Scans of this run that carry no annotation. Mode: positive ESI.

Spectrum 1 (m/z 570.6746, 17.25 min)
109.9418 455
156.0290 419
271.2620 535
299.2464 999
300.2589 928
504.3633 428
507.7789 437
534.2438 446
550.4808 446
553.4303 580

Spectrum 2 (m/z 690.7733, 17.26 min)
123.1216 102
135.1161 88
233.1697 87
237.2183 123
447.9008 90
462.2228 108
549.4865 999
550.4926 409
551.4893 125
687.4419 118

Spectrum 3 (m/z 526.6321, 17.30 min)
177.1114 886
219.1924 829
221.1352 811
233.1727 829
278.2111 980
373.9662 942
421.3532 923
462.9333 961
465.1709 999
509.4019 867

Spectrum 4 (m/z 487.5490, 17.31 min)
129.9892 824
226.9496 736
253.8685 999
304.8907 771
351.2939 841
357.3627 893
427.9560 859
429.8228 789
466.7180 841
485.2946 876

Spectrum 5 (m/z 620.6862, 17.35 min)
113.0707 510
115.0890 999
116.0696 576
163.1456 489
214.9739 684
233.2249 510
277.1704 456
348.1978 597
366.2951 521
607.8212 500

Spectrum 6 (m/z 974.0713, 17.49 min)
165.0326 79
299.1939 84
311.2552 999
312.2594 116
337.0647 86
685.4372 678
686.4387 213
687.4515 102
687.5439 79
688.4313 91

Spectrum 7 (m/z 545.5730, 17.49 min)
127.0437 636
173.0847 597
186.1280 661
217.1071 571
237.1780 545
318.3347 558
498.3241 661
499.3642 999
511.8252 623
543.4020 584

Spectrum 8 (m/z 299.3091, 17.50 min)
127.0774 645
129.0998 683
185.8892 607
219.2119 582
220.2134 683
225.1889 619
254.2440 683
255.2572 607
272.3011 999
283.1771 607

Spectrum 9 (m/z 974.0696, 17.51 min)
284.0517 76
309.1285 68
311.2546 999
314.2627 63
647.5687 65
669.5245 78
684.5938 75
685.4362 251
686.4481 241
687.4382 192

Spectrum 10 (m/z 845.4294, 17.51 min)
298.2642 537
299.1927 999
301.1339 650
311.2559 575
421.2008 562
434.9641 562
461.0928 562
574.1242 549
588.1893 687
838.9124 575

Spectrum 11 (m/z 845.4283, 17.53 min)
183.1244 617
235.0319 632
239.2423 764
245.1822 794
299.1968 999
504.2371 690
750.2922 661
767.5437 720
799.0084 632
841.7463 632

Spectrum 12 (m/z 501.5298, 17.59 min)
49.9824 434
184.8898 434
214.1707 462
226.9537 990
233.0046 509
312.2650 509
366.0270 565
424.9550 471
473.3212 999
499.3414 556

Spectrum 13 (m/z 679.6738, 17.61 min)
183.1058 406
185.1147 525
217.1078 440
219.1739 660
242.8574 500
351.7258 423
421.2635 406
495.2698 415
677.4033 508
677.4398 999

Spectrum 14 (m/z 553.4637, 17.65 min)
150.0247 387
275.2086 495
282.2947 396
313.2728 387
314.2310 396
405.1693 531
419.0981 441
419.1824 999
550.6292 459
551.6292 441

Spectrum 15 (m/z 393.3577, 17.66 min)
126.1487 999
188.9740 826
205.2272 769
226.9518 749
260.9843 692
377.0244 692
391.2233 576

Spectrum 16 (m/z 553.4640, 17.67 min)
217.1144 408
226.9563 431
298.2388 383
358.9855 376
385.7926 431
419.1822 823
455.3104 743
520.8586 439
550.5071 456
551.6288 999

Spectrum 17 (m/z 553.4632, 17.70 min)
109.1059 819
128.1369 576
156.1081 666
217.0997 576
288.7413 666
419.1862 551
420.1930 563
489.3592 563
550.6249 999
551.5112 563

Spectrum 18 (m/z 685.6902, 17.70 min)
123.1166 182
206.1351 182
219.2111 189
298.8988 160
312.2945 174
326.3179 178
341.3181 167
543.0666 182
549.4818 999
554.2869 189

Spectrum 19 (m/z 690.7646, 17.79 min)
151.1458 55
158.9638 65
280.2613 54
314.2882 57
549.4885 999
550.4877 388
551.4935 143
656.9346 55
687.4380 63
688.4539 74

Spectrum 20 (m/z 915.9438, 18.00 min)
218.9156 360
239.1021 310
301.2742 298
427.2740 317
645.3462 999
646.3459 416
673.3754 310
674.3831 335
809.7982 298
913.7923 298

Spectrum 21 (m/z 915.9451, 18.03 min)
300.2698 173
486.2522 177
623.3655 284
645.3413 999
646.3456 354
673.3728 464
674.3821 350
675.3699 181
735.4138 199
752.1451 199

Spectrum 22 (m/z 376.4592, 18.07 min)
142.0301 979
188.9059 999
196.1954 724
258.8864 744
306.9651 764
315.1537 509
315.2023 960
335.1223 685
374.3521 705

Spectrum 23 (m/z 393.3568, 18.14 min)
173.0773 462
223.1164 473
239.1544 516
256.1914 473
257.7162 473
304.3283 494
336.2991 494
355.1615 569
355.1953 526
391.3265 999

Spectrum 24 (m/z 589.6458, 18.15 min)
126.1334 565
173.0781 999
217.1016 934
263.9929 565
327.2442 521
344.2394 836
392.2057 565
404.7539 630
435.7230 532
587.3802 760

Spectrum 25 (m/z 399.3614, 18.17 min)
75.0111 759
184.7822 759
189.1656 999
303.2006 907
314.8877 870
352.8582 740
354.2126 796
371.8571 777
385.2176 796
396.7343 759

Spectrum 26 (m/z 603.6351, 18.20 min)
81.9552 613
173.0782 477
217.1052 511
226.1850 465
302.9406 477
319.2281 477
327.3463 568
389.2862 477
585.9695 556
599.8808 999

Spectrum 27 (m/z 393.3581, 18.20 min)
97.9534 616
135.0159 882
149.0343 999
191.9565 699
279.1577 666
285.8402 633
299.2770 666
346.3321 650
378.2504 616
391.1959 566

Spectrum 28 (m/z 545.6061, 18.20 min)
143.1086 347
173.0774 883
265.1705 384
302.9130 398
302.9406 333
333.2775 333
399.2141 999
491.2356 391
510.3612 340
513.1432 376

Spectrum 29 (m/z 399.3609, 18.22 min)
130.9997 699
137.0792 671
178.1184 642
241.1426 699
287.7878 799
322.3320 799
329.2428 657
387.0236 657
397.3080 671
397.3387 999

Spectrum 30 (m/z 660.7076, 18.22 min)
135.1170 171
149.1334 108
217.1142 106
223.2078 127
266.2406 163
297.2422 184
495.2639 117
519.4391 999
520.4426 306
521.4551 118

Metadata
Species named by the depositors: Microbial and fungal isolates from lichen
MS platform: maXis
Preparation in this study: Agar plugs extracted with 4:1 ethyl acetate-methanol plus 0.1% TFA, sonicated, dried, resuspended in acetonitrile; UHPLC Kinetex C18 with water/acetonitrile formic acid gradient, maXis Q-TOF, ESI positive, data-dependent MS/MS.
Material: agar culture extract
Study: Lichen isolates
Accession: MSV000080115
